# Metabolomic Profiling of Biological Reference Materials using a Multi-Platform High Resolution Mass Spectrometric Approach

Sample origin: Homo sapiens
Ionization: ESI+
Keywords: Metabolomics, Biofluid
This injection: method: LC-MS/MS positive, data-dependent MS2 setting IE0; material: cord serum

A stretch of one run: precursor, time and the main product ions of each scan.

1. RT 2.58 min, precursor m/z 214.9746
72.081:289
74.096:440
142.003:208
170.984:892
184.965:327
186.979:1467
188.995:2546
204.990:9999
214.975:282

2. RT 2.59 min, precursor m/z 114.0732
68.050:397
72.081:933
72.937:9999
73.047:906
86.071:372
90.948:6415
91.057:3825
108.958:1623

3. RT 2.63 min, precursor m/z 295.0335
164.045:307
173.047:422
178.166:316
191.056:2900
216.052:1157
217.035:4506
259.057:587
267.058:392
282.880:364
295.034:9999

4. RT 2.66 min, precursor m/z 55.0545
51.023:187
53.002:1504
53.039:3574
55.055:9999

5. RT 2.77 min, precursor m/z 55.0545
51.023:128
52.075:83
53.002:1509
53.039:3881
55.055:9999

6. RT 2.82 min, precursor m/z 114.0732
68.050:276
72.081:696
72.937:9999
73.047:607
86.071:279
90.948:6435
91.057:2580
108.958:1712

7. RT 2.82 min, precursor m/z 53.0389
50.015:229
51.023:913
53.039:9999

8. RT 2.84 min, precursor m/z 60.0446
60.045:9999
60.053:4416
60.081:5414

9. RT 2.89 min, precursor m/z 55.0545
50.901:86
51.023:160
53.002:1750
53.039:3501
55.055:9999

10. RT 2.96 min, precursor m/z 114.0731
68.050:360
72.081:658
72.937:9999
73.047:605
86.071:340
90.948:6557
91.057:2619
108.958:1671

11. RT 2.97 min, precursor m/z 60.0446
58.950:55
60.045:9999
60.053:3679
60.081:4379

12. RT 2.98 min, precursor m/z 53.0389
50.015:200
51.023:788
53.039:9999

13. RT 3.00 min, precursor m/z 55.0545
51.023:87
53.002:1605
53.039:3786
55.055:9999

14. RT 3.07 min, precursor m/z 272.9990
91.123:377
128.045:2142
150.027:9999
174.007:1312
192.018:1550
227.150:439
239.942:429

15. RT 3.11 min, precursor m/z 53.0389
50.015:178
51.023:774
53.039:9999

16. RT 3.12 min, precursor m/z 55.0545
51.960:93
53.003:1723
53.039:3501
55.055:9999

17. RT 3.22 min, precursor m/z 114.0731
68.050:413
72.081:926
72.937:9999
73.047:763
86.060:367
86.071:328
90.948:6415
91.057:3349
108.958:1759

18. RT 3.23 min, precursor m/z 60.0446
60.045:9999
60.053:5073
60.081:4812

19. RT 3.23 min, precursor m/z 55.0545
51.023:202
53.003:1521
53.039:3891
55.055:9999

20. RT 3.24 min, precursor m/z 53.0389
50.016:272
51.023:936
53.039:9999

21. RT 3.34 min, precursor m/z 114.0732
68.050:303
72.044:278
72.081:858
72.937:9999
73.047:776
86.060:249
86.071:272
90.948:6664
91.057:3159
108.958:1576

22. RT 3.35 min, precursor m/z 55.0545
51.023:120
53.003:1487
53.039:3457
55.055:9999

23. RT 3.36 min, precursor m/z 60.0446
60.045:9999
60.053:5532
60.081:5161

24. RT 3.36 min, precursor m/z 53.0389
50.015:329
51.023:833
53.039:9999

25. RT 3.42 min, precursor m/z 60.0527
59.961:74
60.045:9999
60.053:5644
60.081:6235

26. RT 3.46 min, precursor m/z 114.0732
68.050:263
72.081:826
72.937:9999
73.047:813
86.071:353
90.948:6118
91.057:3178
108.958:1634

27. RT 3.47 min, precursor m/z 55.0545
51.023:152
53.002:1676
53.039:3264
55.055:9999

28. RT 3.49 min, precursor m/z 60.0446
60.045:9999
60.053:4702
60.081:4770

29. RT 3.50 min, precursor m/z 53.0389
50.015:246
51.023:724
53.039:9999

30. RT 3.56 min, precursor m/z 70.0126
53.908:266
56.965:9999
58.505:424
67.510:2271
68.050:388

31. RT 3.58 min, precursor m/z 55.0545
53.003:1588
53.039:3493
55.055:9999

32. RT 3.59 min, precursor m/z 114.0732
68.050:281
72.081:953
72.937:9999
73.047:715
86.071:287
90.948:6557
91.057:3396
108.958:1604

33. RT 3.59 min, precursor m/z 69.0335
53.003:745
69.034:9999

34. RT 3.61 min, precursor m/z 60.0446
54.006:65
60.045:9999

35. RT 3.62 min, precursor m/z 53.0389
50.015:179
51.023:786
53.039:9999

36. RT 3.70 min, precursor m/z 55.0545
51.023:94
53.003:1485
53.039:3591
55.055:9999

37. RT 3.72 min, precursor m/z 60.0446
50.986:66
60.045:9999

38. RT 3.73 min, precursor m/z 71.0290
50.516:998
50.838:588
52.477:521
53.002:567
53.039:544
54.034:763
55.935:937
56.965:662
58.998:2097
59.521:9999
60.022:1036
68.526:5024
69.027:1311
71.029:5585

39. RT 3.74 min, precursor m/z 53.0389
50.015:246
51.023:821
53.039:9999

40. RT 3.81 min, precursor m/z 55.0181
51.023:461
53.003:3737
53.039:9999
55.018:4000

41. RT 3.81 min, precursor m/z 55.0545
50.963:78
51.023:165
53.003:1470
53.039:3862
55.055:9999

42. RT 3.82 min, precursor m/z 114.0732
68.050:279
72.081:802
72.937:9999
73.047:867
86.071:313
90.948:6230
91.057:3515
108.958:1692

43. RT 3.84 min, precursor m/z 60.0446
54.006:78
60.045:9999

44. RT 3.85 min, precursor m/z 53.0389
50.015:232
51.023:814
53.039:9999

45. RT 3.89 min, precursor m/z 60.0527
54.006:142
60.053:9999

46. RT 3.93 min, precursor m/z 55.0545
51.023:161
52.011:85
53.003:1527
53.039:3530
55.055:9999

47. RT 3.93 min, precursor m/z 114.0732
68.050:245
72.081:848
72.937:9999
73.047:861
86.071:366
90.948:6474
91.057:3357
108.958:1711

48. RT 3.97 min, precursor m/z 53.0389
50.015:241
51.023:836
53.039:9999

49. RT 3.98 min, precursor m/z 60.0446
54.006:64
57.051:62
60.045:9999

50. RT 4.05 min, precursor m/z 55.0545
51.023:245
53.002:1501
53.039:3320
55.055:9999

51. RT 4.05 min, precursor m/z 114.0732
68.050:283
71.032:333
72.081:770
72.937:9999
73.047:660
86.071:275
90.948:6166
91.057:3066
97.011:298
108.958:1528

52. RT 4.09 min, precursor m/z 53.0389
50.015:231
51.023:853
53.039:9999

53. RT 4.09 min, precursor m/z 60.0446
60.045:9999
60.053:6035
60.081:5175

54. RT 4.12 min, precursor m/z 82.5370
54.042:472
55.055:9999
56.965:460
58.998:1222
59.896:395
59.999:548
62.024:500
71.029:6147
77.008:1650
78.009:680
78.908:448
80.034:2054
80.058:1634

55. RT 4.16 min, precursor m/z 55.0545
51.023:97
53.003:1390
53.039:3652
55.055:9999

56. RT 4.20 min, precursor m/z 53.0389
50.015:219
51.023:896
53.039:9999

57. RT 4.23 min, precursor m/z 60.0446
54.006:91
60.045:9999

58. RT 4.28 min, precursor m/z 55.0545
51.023:134
53.003:1639
53.039:3552
55.055:9999

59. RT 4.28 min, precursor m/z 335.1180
53.067:435
53.919:516
78.973:488
95.954:586
119.020:702
163.175:542
187.045:5219
205.056:9999
249.082:1709
272.115:575
296.702:569

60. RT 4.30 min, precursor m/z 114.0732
68.050:288
72.081:920
72.937:9999
73.047:920
86.071:283
90.948:6450
91.057:3667
108.958:1551

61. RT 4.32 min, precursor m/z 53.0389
50.015:196
51.023:751
53.039:9999

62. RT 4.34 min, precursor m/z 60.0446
54.006:72
56.975:63
60.045:9999

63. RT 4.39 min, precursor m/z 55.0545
51.023:202
53.002:1734
53.039:3845
55.055:9999

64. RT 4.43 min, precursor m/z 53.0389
50.015:250
51.023:861
53.039:9999

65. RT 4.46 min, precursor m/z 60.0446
59.990:69
60.045:9999
60.053:5629
60.081:5219

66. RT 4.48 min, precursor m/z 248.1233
60.081:332
76.030:363
85.028:1463
103.039:303
145.050:207
155.090:9999
189.076:747
201.115:305
230.113:459
248.124:790

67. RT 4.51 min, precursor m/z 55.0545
51.023:138
53.002:1573
53.039:3659
55.055:9999

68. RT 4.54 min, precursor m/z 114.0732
68.050:363
72.081:1019
72.937:9999
73.047:1005
86.071:432
90.948:6503
91.057:3899
108.958:1738

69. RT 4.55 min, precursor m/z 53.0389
50.015:220
51.023:799
53.039:9999

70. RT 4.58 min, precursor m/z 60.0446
60.045:9999
60.053:7787
60.081:4821

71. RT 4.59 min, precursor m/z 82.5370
54.042:899
55.055:9999
56.965:550
58.998:764
63.902:446
71.029:4111
77.009:1290
80.034:2079
80.057:994

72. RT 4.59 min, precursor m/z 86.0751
53.003:4683
57.057:2212
69.070:9999

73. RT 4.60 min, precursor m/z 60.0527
57.568:142
60.053:9999

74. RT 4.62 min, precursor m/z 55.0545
51.023:189
53.003:1398
53.039:3825
55.055:9999

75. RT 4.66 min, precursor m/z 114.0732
68.049:341
72.081:969
72.937:9999
73.047:1004
86.071:336
90.948:6386
91.057:3991
108.958:1642

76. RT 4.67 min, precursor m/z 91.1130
60.029:336
61.011:1274
62.990:833
64.924:365
65.039:1354
72.937:9999
73.047:9166
74.087:902
79.021:2440
79.967:367
81.000:1192
91.113:8347

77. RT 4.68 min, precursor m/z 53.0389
50.015:231
51.023:792
53.039:9999

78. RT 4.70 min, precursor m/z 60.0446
54.006:75
56.953:56
60.045:9999

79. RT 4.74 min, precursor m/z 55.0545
51.023:101
53.003:1401
53.039:3862
55.055:9999

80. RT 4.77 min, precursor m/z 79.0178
50.981:399
51.023:229
52.031:356
53.003:1593
53.039:576
55.018:408
56.965:9999
58.505:369
61.040:276
67.510:2314
74.975:292
76.515:2502
79.021:233

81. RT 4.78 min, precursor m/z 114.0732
68.050:237
72.081:788
72.937:9999
73.047:956
86.071:244
90.948:6220
91.057:3698
108.958:1492

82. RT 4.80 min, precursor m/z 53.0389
50.015:224
51.023:770
53.039:9999

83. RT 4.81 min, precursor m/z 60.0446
54.006:97
60.045:9999

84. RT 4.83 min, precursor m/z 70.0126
56.965:9999
67.510:2296
68.049:277

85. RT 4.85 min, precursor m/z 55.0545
51.023:153
53.003:1550
53.039:3811
55.055:9999

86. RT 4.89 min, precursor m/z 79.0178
52.031:350
53.003:1352
53.039:754
55.018:481
56.965:9999
58.505:413
61.040:204
67.510:2196
76.515:3042
79.021:237

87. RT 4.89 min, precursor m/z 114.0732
68.049:286
72.081:842
72.937:9999
73.047:847
86.071:238
90.948:6542
91.057:3313
108.958:1752

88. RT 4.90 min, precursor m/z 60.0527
52.950:111
56.933:120
60.053:9999

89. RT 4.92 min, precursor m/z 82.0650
53.961:818
54.042:709
56.965:745
58.998:3469
59.897:745
71.029:9999
77.008:4089
80.034:4506
80.057:3850
82.065:1767

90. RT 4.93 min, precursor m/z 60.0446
60.045:9999
60.053:6957
60.081:5659

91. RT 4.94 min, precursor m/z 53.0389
50.015:172
51.023:800
53.039:9999
